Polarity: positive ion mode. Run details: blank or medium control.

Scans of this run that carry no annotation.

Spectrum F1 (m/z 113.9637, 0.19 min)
strong (>30%): 90.948 113.964
medium (5-30%): 91.057 108.958
weak (<5%): 86.060 100.006

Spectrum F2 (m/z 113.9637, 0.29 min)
strong (>30%): 90.948 113.964
medium (5-30%): 86.060 91.001 91.058 108.958

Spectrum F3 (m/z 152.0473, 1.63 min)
strong (>30%): 152.047
weak (<5%): 88.004 92.950 97.009 106.065 107.049 107.960 110.060 115.964 124.076 124.084 128.986 129.020 134.060 146.996

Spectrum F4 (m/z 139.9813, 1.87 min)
strong (>30%): 116.966 139.982
medium (5-30%): 80.945 98.956
weak (<5%): 114.089

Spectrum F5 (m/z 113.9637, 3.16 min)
strong (>30%): 90.948 91.057 113.964
medium (5-30%): 108.958
weak (<5%): 79.018 86.060 100.006

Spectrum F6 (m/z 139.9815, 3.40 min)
strong (>30%): 116.966 139.982
medium (5-30%): 80.945 98.956
weak (<5%): 111.968 114.089

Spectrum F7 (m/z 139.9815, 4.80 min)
strong (>30%): 116.966 139.982
medium (5-30%): 80.945
weak (<5%): 98.955 111.969 114.089

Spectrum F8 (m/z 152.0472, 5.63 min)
strong (>30%): 152.047
medium (5-30%): 88.004 97.010
weak (<5%): 78.999 91.054 92.950 96.995 100.014 101.025 110.060 111.020 115.964 124.076 124.084 129.021 133.975 134.060 138.981

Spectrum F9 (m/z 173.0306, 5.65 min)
strong (>30%): 122.019 150.014
medium (5-30%): 99.003 109.101 125.961 130.966 131.969 132.004 148.977 149.940 149.979
weak (<5%): 89.940 95.086 107.950 149.961

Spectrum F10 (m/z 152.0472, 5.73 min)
strong (>30%): 152.047
medium (5-30%): 88.004 97.010 115.964
weak (<5%): 78.999 92.950 96.995 100.014 106.004 110.060 111.020 116.972 124.075 124.084 129.020 133.975 138.980

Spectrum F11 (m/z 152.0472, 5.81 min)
strong (>30%): 152.047
medium (5-30%): 88.004 97.010 115.964
weak (<5%): 78.999 84.960 96.995 100.014 101.025 110.060 111.020 116.972 129.021 133.975 138.980

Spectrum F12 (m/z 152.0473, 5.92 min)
strong (>30%): 152.047
medium (5-30%): 88.004 97.010 115.964
weak (<5%): 78.999 84.960 96.995 100.014 106.015 110.060 111.020 116.972 129.020 133.975 134.060 138.980

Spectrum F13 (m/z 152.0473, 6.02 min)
strong (>30%): 88.004 152.047
medium (5-30%): 97.009 115.964
weak (<5%): 78.999 96.995 101.025 110.060 111.020 116.972 129.020 133.974 138.980

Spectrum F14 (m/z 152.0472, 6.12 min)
strong (>30%): 88.004 152.047
medium (5-30%): 97.009 115.964
weak (<5%): 78.999 96.995 100.014 101.025 110.060 111.020 116.972 129.020 133.975 138.980

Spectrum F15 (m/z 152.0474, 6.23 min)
strong (>30%): 88.004 152.047
medium (5-30%): 97.010 115.964 133.975
weak (<5%): 78.999 96.995 100.014 101.025 110.060 111.020 116.972 129.020 138.980

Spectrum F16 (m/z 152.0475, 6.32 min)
strong (>30%): 88.004 97.010 152.047
medium (5-30%): 88.023 100.014 111.020 115.964 133.975 138.980
weak (<5%): 78.999 79.018 96.996 101.025 106.015

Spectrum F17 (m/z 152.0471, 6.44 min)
strong (>30%): 88.004 97.010 152.047
medium (5-30%): 96.996 100.014 111.020 115.964 133.975 138.980
weak (<5%): 78.999 106.015

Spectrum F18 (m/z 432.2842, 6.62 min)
strong (>30%): 89.060 133.086 137.071 182.129
medium (5-30%): 125.071 149.059 177.111 249.159 387.193 415.253
weak (<5%): 87.044 96.995 105.033 109.040 162.805 221.138 221.166

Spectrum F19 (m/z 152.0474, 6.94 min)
strong (>30%): 88.004 97.010 152.047
medium (5-30%): 88.023 100.014 111.020 115.964 133.975 138.980
weak (<5%): 78.999 101.025 110.060 116.972 129.020

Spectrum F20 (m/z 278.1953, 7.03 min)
strong (>30%): 213.923
medium (5-30%): 97.065 123.080 169.933 183.912 201.922 203.938 231.933 233.132 236.939
weak (<5%): 105.070 115.075 215.128 219.933

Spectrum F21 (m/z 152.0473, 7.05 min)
strong (>30%): 88.004 97.010 152.047
medium (5-30%): 78.999 100.014 111.020 115.964 133.975 138.980
weak (<5%): 116.972 129.020

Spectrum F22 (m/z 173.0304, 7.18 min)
strong (>30%): 122.019 150.014
medium (5-30%): 99.003 125.961 132.004 148.977 149.979
weak (<5%): 89.940 130.966 131.968 149.940

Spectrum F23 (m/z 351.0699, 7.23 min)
strong (>30%): 173.095 205.085 351.070
weak (<5%): 187.097 287.107

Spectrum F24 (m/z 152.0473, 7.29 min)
strong (>30%): 88.004 97.010 152.047
medium (5-30%): 78.999 88.023 100.015 111.020 115.964 133.975 138.980
weak (<5%): 116.972 129.020

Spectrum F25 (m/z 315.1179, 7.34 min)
strong (>30%): 133.065 149.060
medium (5-30%): 105.034

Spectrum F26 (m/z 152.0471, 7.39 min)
strong (>30%): 88.004 97.010 115.964 152.047
medium (5-30%): 78.999 88.023 100.014 111.020 116.972 133.975 138.980
weak (<5%): 79.018 106.015 129.021

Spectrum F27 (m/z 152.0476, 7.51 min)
strong (>30%): 88.004 97.010 152.047
medium (5-30%): 78.999 100.014 111.020 115.964 116.972 133.975 138.980
weak (<5%): 79.018 106.015

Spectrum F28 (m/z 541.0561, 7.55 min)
strong (>30%): 156.011 271.031
medium (5-30%): 92.049 108.044
weak (<5%): 116.028

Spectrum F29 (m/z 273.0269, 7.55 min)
strong (>30%): 92.049 108.044 156.011 158.007
medium (5-30%): 110.060 157.015 273.027
weak (<5%): 116.028 118.023

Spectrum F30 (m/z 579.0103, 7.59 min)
strong (>30%): 308.987 345.000 579.003
medium (5-30%): 156.012 271.032 272.001 290.012 309.167 326.991 363.011
weak (<5%): 503.954

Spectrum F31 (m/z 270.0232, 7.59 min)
strong (>30%): 93.057 106.053 109.052 156.011 161.979 206.062 270.023
medium (5-30%): 92.049 108.044 147.079 150.025 165.036 252.231
weak (<5%): 164.028 205.055

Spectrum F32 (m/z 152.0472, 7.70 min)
strong (>30%): 88.004 97.010 115.964 152.047
medium (5-30%): 78.999 79.018 88.023 100.014 111.020 116.972 133.975 138.980
weak (<5%): 129.020

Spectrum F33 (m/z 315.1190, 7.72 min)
strong (>30%): 133.065 149.060
medium (5-30%): 105.034
weak (<5%): 129.055

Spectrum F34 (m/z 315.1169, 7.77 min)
strong (>30%): 149.060
medium (5-30%): 105.034 133.065

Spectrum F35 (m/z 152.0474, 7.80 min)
strong (>30%): 88.004 97.010 152.047
medium (5-30%): 78.999 88.023 97.028 100.014 111.020 115.964 133.975 138.980
weak (<5%): 79.018 106.015 129.020

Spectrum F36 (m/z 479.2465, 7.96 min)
strong (>30%): 437.198 479.252
medium (5-30%): 198.091 434.201
weak (<5%): 199.087

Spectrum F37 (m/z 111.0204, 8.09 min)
strong (>30%): 88.004 97.010
medium (5-30%): 79.018

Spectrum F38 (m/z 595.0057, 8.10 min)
strong (>30%): 308.999
medium (5-30%): 307.002 310.995
weak (<5%): 308.005 310.000

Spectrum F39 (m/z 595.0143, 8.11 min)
strong (>30%): 308.999
medium (5-30%): 307.003 310.002 310.995
weak (<5%): 308.005

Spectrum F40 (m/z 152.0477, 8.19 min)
strong (>30%): 88.004 97.010 115.964 152.047
medium (5-30%): 78.999 88.023 100.014 111.020 116.972 133.975 138.980
weak (<5%): 79.018 129.020
